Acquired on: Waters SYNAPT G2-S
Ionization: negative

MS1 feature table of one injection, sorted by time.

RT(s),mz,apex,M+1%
633,705.797,2.0e2,-
633,160.933,1.7e2,-
633,177.902,1.6e2,-
637,672.842,1.1e3,-
637,656.871,4.6e2,-
637,836.662,3.7e2,-
637,392.871,2.8e2,-
637,224.997,2.5e2,-
637,794.699,2.1e2,-
637,684.724,2.1e2,-
641,842.761,5.1e2,-
641,600.757,3.5e2,-
641,172.957,2.6e2,-
641,816.685,2.2e2,-
641,198.863,2.2e2,-
649,596.826,2.7e2,-
649,197.961,2.1e2,-
654,841.760,2.9e2,-
654,816.798,2.8e2,-
654,757.802,2.5e2,-
654,333.926,2.2e2,-
654,263.956,1.9e2,-
657,485.870,2.5e2,-
657,225.954,2.5e2,-
657,574.764,2.1e2,-
661,340.197,8.4e2,-
661,814.674,2.4e2,-
665,294.179,2.3e2,-
665,831.731,2.2e2,-
665,779.722,2.0e2,-
665,327.121,1.7e2,-
665,766.729,1.4e2,-
669,652.772,7.5e2,26
669,355.154,6.8e2,-
669,838.666,2.3e2,-
669,265.947,1.9e2,-
669,145.049,1.6e2,-
674,322.887,7.4e2,-
674,790.742,5.6e2,-
674,808.810,3.8e2,-
